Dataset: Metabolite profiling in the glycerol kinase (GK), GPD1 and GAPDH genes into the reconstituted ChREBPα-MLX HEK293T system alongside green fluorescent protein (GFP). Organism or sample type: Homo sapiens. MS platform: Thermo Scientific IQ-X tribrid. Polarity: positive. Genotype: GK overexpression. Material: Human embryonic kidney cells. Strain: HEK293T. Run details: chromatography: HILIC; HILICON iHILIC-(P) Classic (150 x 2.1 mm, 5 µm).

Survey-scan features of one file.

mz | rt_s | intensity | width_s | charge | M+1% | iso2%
797.202 | 443 | 4.1e5 | 7 | - | - | -
264.143 | 443 | 3.8e5 | 7 | - | - | -
87.079 | 443 | 2.3e5 | 9 | - | - | -
131.678 | 443 | 2.3e5 | 12 | - | - | -
132.478 | 443 | 2.1e5 | 12 | - | - | -
72.056 | 443 | 2.0e5 | 7 | - | - | -
260.172 | 443 | 1.2e5 | 9 | - | - | -
520.249 | 444 | 5.0e5 | 6 | - | - | -
378.117 | 444 | 1.6e5 | 6 | - | - | -
479.140 | 446 | 2.0e5 | 6 | - | - | -
125.000 | 446 | 1.1e5 | 7 | - | - | -
219.134 | 447 | 5.8e5 | 10 | - | - | -
280.092 | 447 | 4.3e5 | 9 | - | - | -
523.199 | 447 | 1.9e5 | 6 | - | - | -
184.074 | 447 | 1.5e5 | 7 | - | - | -
257.020 | 449 | 7.4e4 | 6 | - | - | -
436.150 | 450 | 4.4e5 | 6 | - | - | -
386.169 | 450 | 2.4e5 | 6 | - | - | -
361.088 | 450 | 2.1e5 | 10 | - | - | -
283.110 | 450 | 1.8e5 | 7 | - | - | -
233.059 | 453 | 6.4e5 | 9 | - | - | -
130.063 | 453 | 5.2e5 | 7 | - | - | -
162.022 | 453 | 3.8e5 | 7 | - | - | -
190.071 | 453 | 3.2e5 | 6 | - | - | -
181.045 | 453 | 1.8e5 | 6 | - | - | -
401.215 | 455 | 3.1e5 | 9 | - | - | -
653.131 | 455 | 2.2e5 | 4 | - | - | -
87.055 | 456 | 5.3e5 | 9 | - | - | -
146.607 | 456 | 2.5e5 | 10 | - | - | -
149.058 | 458 | 5.7e5 | 10 | - | - | -
85.028 | 458 | 3.7e5 | 9 | - | - | -
131.034 | 458 | 3.2e5 | 9 | - | - | -
147.548 | 458 | 2.5e5 | 10 | - | - | -
375.199 | 459 | 5.6e5 | 7 | - | - | -
268.104 | 459 | 5.5e5 | 13 | - | - | -
185.032 | 459 | 3.6e5 | 6 | - | - | -
471.293 | 459 | 3.2e5 | 6 | - | - | -
971.201 | 461 | 5.9e5 | 4 | - | - | -
702.073 | 461 | 5.3e5 | 6 | - | - | -
171.077 | 461 | 4.2e5 | 12 | - | - | -
110.071 | 461 | 3.6e5 | 13 | - | - | -
361.172 | 461 | 2.0e5 | 6 | - | - | -
74.096 | 461 | 1.9e5 | 16 | - | - | -
542.069 | 462 | 5.4e5 | 6 | - | - | -
686.099 | 462 | 4.6e5 | 5 | - | - | -
387.199 | 462 | 3.8e5 | 6 | - | - | -
428.038 | 462 | 2.5e5 | 6 | - | - | -
72.081 | 462 | 2.1e5 | 6 | - | - | -
73.902 | 462 | 1.9e5 | 6 | - | - | -
166.028 | 462 | 1.9e5 | 6 | - | - | -
166.032 | 462 | 1.7e5 | 6 | - | - | -
768.091 | 462 | 1.6e5 | 6 | - | - | -
298.097 | 462 | 1.5e5 | 17 | - | - | -
524.059 | 462 | 1.3e5 | 5 | - | - | -
171.113 | 464 | 6.4e5 | 22 | - | - | -
332.562 | 464 | 5.1e5 | 6 | - | - | -
136.062 | 464 | 4.8e5 | 13 | - | - | -
130.086 | 464 | 2.5e5 | 6 | - | - | -
249.054 | 464 | 2.2e5 | 5 | - | - | -
349.118 | 464 | 2.2e5 | 5 | - | - | -
218.114 | 464 | 1.9e5 | 5 | - | - | -
690.114 | 464 | 1.7e5 | 5 | - | - | -
347.193 | 464 | 1.6e5 | 6 | - | - | -
168.044 | 464 | 1.5e5 | 6 | - | - | -
279.094 | 464 | 1.3e5 | 17 | - | - | -
212.165 | 464 | 1.1e5 | 5 | - | - | -
190.108 | 464 | 1.1e5 | 15 | - | - | -
317.194 | 465 | 6.2e4 | 11 | - | - | -
141.066 | 465 | 4.6e4 | 14 | - | - | -
473.120 | 467 | 3.1e5 | 9 | - | - | -
190.119 | 468 | 3.5e5 | 9 | - | - | -
220.082 | 468 | 1.5e5 | 9 | - | - | -
391.183 | 468 | 7.2e4 | 6 | - | - | -
246.145 | 468 | 7.2e4 | 8 | - | - | -
116.034 | 470 | 5.1e5 | 7 | - | - | -
176.056 | 470 | 2.6e5 | 9 | - | - | -
242.078 | 470 | 1.6e5 | 7 | - | - | -
91.052 | 470 | 1.3e5 | 9 | - | - | -
158.045 | 470 | 1.0e5 | 9 | - | - | -
74.024 | 470 | 9.6e4 | 9 | - | - | -
115.050 | 470 | 9.0e4 | 11 | - | - | -
345.214 | 470 | 8.3e4 | 8 | - | - | -
406.213 | 470 | 8.1e4 | 8 | - | - | -
346.048 | 471 | 6.3e5 | 9 | 1 | 10 | 15
72.044 | 471 | 5.9e5 | 7 | - | - | -
88.039 | 471 | 4.2e5 | 9 | - | - | -
99.055 | 471 | 2.6e5 | 9 | - | - | -
330.074 | 471 | 2.3e5 | 7 | - | - | -
312.025 | 471 | 1.4e5 | 7 | - | - | -
341.219 | 471 | 1.1e5 | 9 | - | - | -
176.103 | 471 | 8.5e4 | 9 | - | - | -
172.153 | 471 | 8.4e4 | 17 | - | - | -
144.077 | 471 | 7.8e4 | 4 | - | - | -
177.124 | 471 | 7.7e4 | 12 | - | - | -
238.092 | 471 | 6.6e4 | 10 | - | - | -
251.967 | 471 | 6.4e4 | 6 | - | - | -
288.119 | 471 | 5.7e4 | 10 | - | - | -
376.183 | 471 | 4.4e4 | 6 | - | - | -
171.061 | 471 | 3.8e4 | 9 | - | - | -
190.071 | 471 | 3.7e4 | 10 | - | - | -
136.076 | 471 | 3.7e4 | 10 | - | - | -
100.039 | 471 | 3.0e4 | 10 | - | - | -
310.114 | 473 | 5.0e5 | 7 | - | - | -
275.053 | 473 | 4.9e5 | 7 | - | - | -
144.066 | 473 | 4.3e5 | 7 | - | - | -
361.101 | 473 | 3.9e5 | 7 | - | - | -
105.068 | 473 | 3.1e5 | 7 | - | - | -
204.087 | 473 | 2.9e5 | 7 | - | - | -
387.153 | 473 | 2.3e5 | 7 | - | - | -
80.050 | 473 | 2.3e5 | 7 | - | - | -
359.193 | 473 | 2.0e5 | 9 | - | - | -
951.045 | 473 | 2.0e5 | 9 | - | - | -
329.194 | 473 | 1.7e5 | 7 | - | - | -
401.215 | 473 | 1.3e5 | 9 | - | - | -
98.060 | 473 | 1.0e5 | 9 | - | - | -
256.058 | 473 | 8.7e4 | 9 | - | - | -
343.165 | 473 | 8.4e4 | 7 | - | - | -
613.160 | 473 | 8.1e4 | 26 | - | - | -
296.051 | 473 | 7.3e4 | 6 | - | - | -
70.037 | 473 | 7.2e4 | 7 | - | - | -
79.042 | 473 | 7.2e4 | 7 | - | - | -
133.105 | 473 | 6.9e4 | 19 | - | - | -
112.087 | 473 | 6.3e4 | 14 | - | - | -
115.063 | 473 | 4.8e4 | 9 | - | - | -
104.351 | 473 | 4.5e4 | 6 | - | - | -
309.130 | 473 | 3.6e4 | 7 | - | - | -
82.053 | 473 | 3.5e4 | 9 | - | - | -
194.085 | 474 | 4.5e5 | 7 | - | - | -
377.204 | 474 | 3.2e5 | 7 | - | - | -
110.071 | 474 | 3.2e5 | 14 | - | - | -
950.710 | 474 | 2.5e5 | 7 | - | - | -
315.159 | 474 | 2.5e5 | 7 | - | - | -
249.108 | 474 | 2.3e5 | 8 | - | - | -
355.235 | 474 | 1.9e5 | 8 | - | - | -
950.822 | 474 | 1.6e5 | 10 | 3 | 101 | -
286.151 | 474 | 1.4e5 | 6 | - | - | -
950.599 | 474 | 1.3e5 | 9 | 3 | 194 | -
246.080 | 474 | 1.3e5 | 11 | - | - | -
292.103 | 474 | 1.0e5 | 7 | - | - | -
456.201 | 474 | 8.7e4 | 7 | - | - | -
329.146 | 474 | 8.4e4 | 6 | - | - | -
194.154 | 474 | 6.6e4 | 14 | - | - | -
229.097 | 474 | 6.6e4 | 10 | - | - | -
172.116 | 474 | 6.0e4 | 14 | - | - | -
306.264 | 474 | 6.0e4 | 10 | - | - | -
102.066 | 474 | 3.6e4 | 14 | - | - | -
207.124 | 474 | 3.5e4 | 12 | - | - | -
265.112 | 474 | 3.4e4 | 10 | - | - | -
187.108 | 474 | 3.3e4 | 10 | - | - | -
304.162 | 476 | 5.7e5 | 6 | - | - | -
152.049 | 476 | 4.4e5 | 8 | - | - | -
131.082 | 476 | 4.0e5 | 6 | - | - | -
219.098 | 476 | 2.6e5 | 12 | - | - | -
164.055 | 476 | 1.8e5 | 6 | - | - | -
250.051 | 476 | 1.3e5 | 7 | - | - | -
301.188 | 476 | 1.1e5 | 6 | - | - | -
362.084 | 476 | 6.6e4 | 9 | - | - | -
374.215 | 476 | 5.2e4 | 14 | - | - | -
101.060 | 477 | 4.4e5 | 6 | - | - | -
246.182 | 477 | 3.0e5 | 8 | - | - | -
100.076 | 477 | 2.2e5 | 9 | - | - | -
146.027 | 477 | 2.0e5 | 9 | - | - | -
271.104 | 477 | 1.2e5 | 11 | - | - | -
258.145 | 477 | 6.5e4 | 6 | - | - | -
395.162 | 479 | 3.6e5 | 12 | - | - | -
411.166 | 479 | 2.7e5 | 11 | - | - | -
235.634 | 479 | 2.2e5 | 11 | - | - | -
441.177 | 479 | 1.7e5 | 10 | - | - | -
184.049 | 479 | 1.6e5 | 15 | - | - | -
353.124 | 479 | 1.5e5 | 8 | - | - | -
439.976 | 479 | 1.3e5 | 9 | - | - | -
452.188 | 479 | 1.2e5 | 11 | - | - | -
366.025 | 479 | 8.4e4 | 12 | - | - | -
340.029 | 479 | 6.3e4 | 12 | - | - | -
289.977 | 479 | 5.4e4 | 6 | - | - | -
470.262 | 479 | 4.4e4 | 6 | - | - | -
120.102 | 480 | 5.1e5 | 20 | - | - | -
184.091 | 480 | 2.1e5 | 13 | - | - | -
345.106 | 480 | 1.6e5 | 8 | - | - | -
230.186 | 480 | 1.5e5 | 12 | - | - | -
578.227 | 480 | 1.2e5 | 6 | - | - | -
138.066 | 480 | 4.1e4 | 30 | - | - | -
427.106 | 482 | 5.2e5 | 11 | - | - | -
102.091 | 482 | 3.7e5 | 12 | - | - | -
405.096 | 482 | 2.5e5 | 6 | - | - | -
407.115 | 482 | 2.4e5 | 6 | - | - | -
242.060 | 482 | 2.2e5 | 6 | - | - | -
91.784 | 482 | 2.2e5 | 9 | - | - | -
320.037 | 482 | 2.2e5 | 8 | - | - | -
431.119 | 482 | 2.0e5 | 7 | - | - | -
187.081 | 482 | 2.0e5 | 10 | - | - | -
91.786 | 482 | 1.9e5 | 9 | - | - | -
254.019 | 482 | 1.7e5 | 9 | - | - | -
389.121 | 482 | 1.7e5 | 6 | - | - | -
130.061 | 482 | 1.4e5 | 10 | - | - | -
238.045 | 482 | 1.1e5 | 9 | - | - | -
491.157 | 482 | 7.8e4 | 13 | - | - | -
71.073 | 482 | 6.2e4 | 10 | - | - | -
123.964 | 482 | 5.1e4 | 18 | - | - | -
297.132 | 482 | 4.8e4 | 9 | - | - | -
80.974 | 482 | 3.5e4 | 10 | - | - | -
125.000 | 483 | 5.5e5 | 12 | - | - | -
183.417 | 483 | 1.6e5 | 12 | - | - | -
184.733 | 483 | 1.4e5 | 13 | - | - | -
369.120 | 483 | 7.5e4 | 9 | - | - | -
276.156 | 483 | 5.6e4 | 10 | - | - | -
315.143 | 485 | 4.3e5 | 13 | - | - | -
186.053 | 485 | 1.2e5 | 9 | - | - | -
485.130 | 485 | 5.4e4 | 6 | - | - | -
378.069 | 486 | 1.9e5 | 7 | - | - | -
363.077 | 486 | 1.7e5 | 7 | - | - | -
112.051 | 486 | 1.2e5 | 7 | - | - | -
290.241 | 486 | 3.6e4 | 15 | - | - | -
356.087 | 488 | 4.0e5 | 7 | - | - | -
353.021 | 488 | 3.2e5 | 6 | - | - | -
252.108 | 488 | 1.7e5 | 7 | - | - | -
250.998 | 488 | 1.6e5 | 6 | - | - | -
442.051 | 488 | 1.3e5 | 9 | - | - | -
195.003 | 488 | 1.3e5 | 4 | - | - | -
394.043 | 488 | 1.2e5 | 9 | - | - | -
405.198 | 488 | 9.7e4 | 7 | - | - | -
258.984 | 488 | 9.5e4 | 7 | - | - | -
263.050 | 488 | 8.7e4 | 27 | - | - | -
276.995 | 488 | 7.7e4 | 7 | - | - | -
106.086 | 488 | 7.4e4 | 17 | - | - | -
416.054 | 488 | 5.8e4 | 9 | - | - | -
470.144 | 489 | 5.7e5 | 8 | 1 | 19 | -
255.065 | 489 | 3.2e5 | 8 | - | - | -
199.017 | 489 | 2.0e5 | 7 | - | - | -
235.093 | 489 | 1.6e5 | 13 | - | - | -
351.041 | 489 | 8.7e4 | 6 | - | - | -
164.092 | 489 | 6.3e4 | 8 | - | - | -
134.045 | 489 | 3.9e4 | 9 | - | - | -
88.112 | 490 | 5.9e5 | 8 | 1 | 8 | -
126.022 | 490 | 3.1e5 | 12 | - | - | -
451.096 | 490 | 9.2e4 | 8 | - | - | -
153.066 | 490 | 3.5e4 | 8 | - | - | -
146.118 | 492 | 4.0e5 | 11 | - | - | -
204.123 | 492 | 2.1e5 | 17 | - | - | -
325.044 | 492 | 2.1e5 | 8 | - | - | -
336.123 | 492 | 1.8e5 | 8 | - | - | -
296.117 | 492 | 1.4e5 | 17 | - | - | -
490.226 | 492 | 1.2e5 | 6 | - | - | -
131.053 | 492 | 8.6e4 | 9 | - | - | -
362.084 | 492 | 5.5e4 | 18 | - | - | -
266.055 | 492 | 4.2e4 | 6 | - | - | -
214.084 | 492 | 4.1e4 | 8 | - | - | -
170.093 | 492 | 3.9e4 | 6 | - | - | -
205.082 | 494 | 3.3e5 | 9 | - | - | -
187.071 | 494 | 3.2e5 | 8 | - | - | -
191.066 | 494 | 3.0e5 | 8 | - | - | -
244.166 | 494 | 2.3e5 | 18 | - | - | -
333.177 | 494 | 2.2e5 | 8 | - | - | -
329.219 | 494 | 1.5e5 | 8 | - | - | -
113.071 | 494 | 1.3e5 | 8 | - | - | -
218.114 | 494 | 9.2e4 | 16 | - | - | -
165.113 | 494 | 8.4e4 | 12 | - | - | -
560.079 | 494 | 7.6e4 | 6 | - | - | -
115.087 | 494 | 6.9e4 | 8 | - | - | -
141.066 | 494 | 5.6e4 | 81 | - | - | -
582.819 | 494 | 4.8e4 | 9 | - | - | -
403.031 | 494 | 3.2e4 | 8 | - | - | -
276.119 | 495 | 3.4e5 | 8 | 1 | 10 | -
425.045 | 495 | 1.6e5 | 10 | - | - | -
246.080 | 495 | 1.5e5 | 13 | - | - | -
136.590 | 495 | 9.6e4 | 10 | - | - | -
242.043 | 495 | 9.6e4 | 6 | - | - | -
272.172 | 495 | 9.0e4 | 12 | - | - | -
867.135 | 495 | 6.9e4 | 6 | - | - | -
249.064 | 495 | 6.0e4 | 13 | - | - | -
335.064 | 495 | 3.7e4 | 7 | - | - | -
334.082 | 495 | 3.4e4 | 8 | - | - | -
791.155 | 497 | 2.6e5 | 9 | 1 | 27 | -
305.081 | 497 | 1.8e5 | 9 | - | - | -
391.194 | 497 | 1.5e5 | 9 | 1 | 30 | -
132.086 | 497 | 4.3e4 | 10 | - | - | -
306.077 | 497 | 3.8e4 | 10 | - | - | -
646.046 | 498 | 2.8e5 | 9 | 1 | 30 | -
296.065 | 498 | 1.0e5 | 10 | - | - | -
915.172 | 498 | 4.5e4 | 10 | - | - | -
323.111 | 498 | 3.5e4 | 28 | - | - | -
625.116 | 499 | 6.4e5 | 9 | 1 | 16 | 6
489.115 | 499 | 4.8e5 | 7 | 1 | 13 | -
126.055 | 499 | 4.4e5 | 9 | 1 | 7 | -
96.044 | 499 | 2.6e5 | 9 | - | - | -
630.071 | 499 | 2.6e5 | 7 | - | - | -
572.069 | 499 | 2.4e5 | 7 | - | - | -
315.059 | 499 | 1.8e5 | 7 | - | - | -
98.060 | 499 | 1.5e5 | 10 | - | - | -
97.028 | 499 | 1.2e5 | 9 | - | - | -
809.012 | 499 | 1.1e5 | 6 | - | - | -
393.145 | 499 | 9.8e4 | 7 | - | - | -
109.029 | 499 | 7.7e4 | 6 | - | - | -
238.092 | 499 | 6.4e4 | 7 | - | - | -
152.021 | 499 | 6.3e4 | 10 | - | - | -
123.040 | 499 | 5.7e4 | 27 | - | - | -
157.097 | 499 | 5.6e4 | 64 | - | - | -
118.075 | 499 | 4.7e4 | 15 | - | - | -
158.081 | 499 | 4.6e4 | 22 | - | - | -
140.071 | 499 | 4.4e4 | 6 | - | - | -
123.079 | 499 | 4.1e4 | 195 | - | - | -
170.058 | 501 | 2.5e5 | 35 | - | - | -
415.123 | 501 | 2.1e5 | 7 | - | - | -
336.141 | 501 | 1.8e5 | 7 | - | - | -
342.079 | 501 | 1.8e5 | 7 | - | - | -
127.039 | 501 | 8.3e4 | 12 | - | - | -
634.087 | 501 | 8.2e4 | 12 | - | - | -
91.013 | 501 | 8.1e4 | 7 | - | - | -
857.081 | 501 | 7.2e4 | 7 | - | - | -
91.015 | 501 | 5.6e4 | 7 | - | - | -
302.064 | 501 | 5.6e4 | 9 | - | - | -
115.050 | 501 | 4.8e4 | 16 | - | - | -
130.069 | 501 | 4.0e4 | 27 | - | - | -
134.081 | 502 | 2.0e5 | 12 | - | - | -
235.093 | 502 | 1.9e5 | 10 | - | - | -
508.171 | 502 | 1.4e5 | 9 | - | - | -
827.082 | 502 | 1.2e5 | 7 | - | - | -
327.107 | 502 | 7.2e4 | 6 | - | - | -
123.980 | 502 | 5.1e4 | 6 | - | - | -
122.996 | 502 | 4.6e4 | 7 | - | - | -
290.021 | 504 | 6.5e5 | 9 | - | - | -
845.151 | 504 | 5.7e5 | 6 | 1 | 23 | -
249.999 | 504 | 5.3e5 | 9 | - | - | -
195.017 | 504 | 3.6e5 | 7 | - | - | -
325.103 | 504 | 3.5e5 | 7 | - | - | -
405.069 | 504 | 2.5e5 | 7 | - | - | -
234.025 | 504 | 1.9e5 | 12 | - | - | -
363.188 | 504 | 1.7e5 | 9 | - | - | -
519.127 | 504 | 1.3e5 | 9 | - | - | -
461.035 | 504 | 1.3e5 | 7 | - | - | -
284.053 | 504 | 1.0e5 | 12 | - | - | -
606.146 | 504 | 9.8e4 | 7 | - | - | -
483.046 | 504 | 8.0e4 | 6 | - | - | -
616.075 | 504 | 7.6e4 | 12 | - | - | -
343.113 | 504 | 6.4e4 | 6 | - | - | -
211.232 | 504 | 6.3e4 | 9 | - | - | -
105.769 | 504 | 6.2e4 | 6 | - | - | -
377.100 | 504 | 5.9e4 | 6 | - | - | -
937.656 | 504 | 5.7e4 | 6 | - | - | -
616.105 | 504 | 5.4e4 | 6 | - | - | -
275.039 | 504 | 5.4e4 | 7 | - | - | -
367.079 | 504 | 4.5e4 | 7 | - | - | -
70.457 | 504 | 4.4e4 | 6 | - | - | -
86.071 | 504 | 3.9e4 | 14 | - | - | -
167.046 | 504 | 3.8e4 | 6 | - | - | -
247.048 | 504 | 3.4e4 | 34 | - | - | -
231.989 | 505 | 3.4e5 | 9 | - | - | -
262.104 | 505 | 3.3e5 | 19 | 1 | 10 | 20
216.015 | 505 | 2.9e5 | 10 | - | - | -
257.042 | 505 | 1.6e5 | 9 | - | - | -
115.063 | 505 | 1.1e5 | 12 | - | - | -
445.062 | 505 | 8.8e4 | 7 | - | - | -
267.047 | 505 | 7.5e4 | 9 | - | - | -
352.093 | 505 | 6.6e4 | 15 | - | - | -
468.079 | 505 | 6.0e4 | 6 | - | - | -
482.199 | 505 | 5.4e4 | 7 | - | - | -
239.032 | 507 | 4.9e5 | 9 | - | - | -
479.247 | 507 | 8.5e4 | 9 | - | - | -
123.044 | 507 | 7.1e4 | 8 | - | - | -
206.055 | 507 | 5.7e4 | 8 | - | - | -
155.082 | 507 | 5.3e4 | 6 | - | - | -
114.062 | 507 | 4.9e4 | 9 | - | - | -
182.191 | 507 | 4.5e4 | 77 | - | - | -
250.051 | 507 | 3.9e4 | 8 | - | - | -
132.070 | 508 | 1.0e5 | 30 | - | - | -
329.194 | 508 | 7.4e4 | 8 | - | - | -
132.084 | 508 | 6.9e4 | 31 | - | - | -
102.066 | 508 | 5.8e4 | 62 | - | - | -
300.085 | 508 | 3.4e4 | 6 | - | - | -
277.140 | 510 | 3.7e5 | 8 | 1 | 12 | -
322.107 | 510 | 2.9e5 | 17 | - | - | -
112.051 | 510 | 2.9e5 | 8 | - | - | -
131.118 | 510 | 1.6e5 | 9 | - | - | -
260.136 | 510 | 1.5e5 | 8 | - | - | -
282.119 | 510 | 1.3e5 | 9 | - | - | -
407.161 | 510 | 9.1e4 | 6 | - | - | -
347.168 | 510 | 9.0e4 | 6 | - | - | -
115.123 | 510 | 7.4e4 | 78 | - | - | -
318.178 | 510 | 5.8e4 | 6 | - | - | -
283.123 | 510 | 4.6e4 | 12 | - | - | -
218.150 | 510 | 4.4e4 | 6 | - | - | -
170.081 | 510 | 3.6e4 | 41 | - | - | -
221.077 | 511 | 4.1e5 | 6 | - | - | -
274.093 | 511 | 3.9e5 | 8 | 1 | 12 | -
292.103 | 511 | 2.4e5 | 8 | 1 | 10 | -
132.066 | 511 | 1.5e5 | 104 | - | - | -
499.117 | 511 | 1.1e5 | 6 | - | - | -
231.027 | 511 | 5.8e4 | 6 | - | - | -
454.817 | 511 | 5.4e4 | 8 | - | - | -
310.097 | 511 | 4.8e4 | 21 | - | - | -
301.188 | 511 | 3.5e4 | 8 | - | - | -
416.861 | 513 | 2.1e5 | 8 | - | - | -
192.033 | 513 | 1.6e5 | 15 | - | - | -
173.021 | 513 | 1.4e5 | 11 | - | - | -
469.107 | 513 | 1.2e5 | 8 | - | - | -
220.118 | 513 | 9.3e4 | 41 | - | - | -
400.902 | 513 | 8.6e4 | 6 | - | - | -
418.205 | 513 | 7.7e4 | 11 | - | - | -
244.093 | 513 | 5.6e4 | 11 | - | - | -
98.984 | 514 | 6.0e5 | 6 | - | - | -
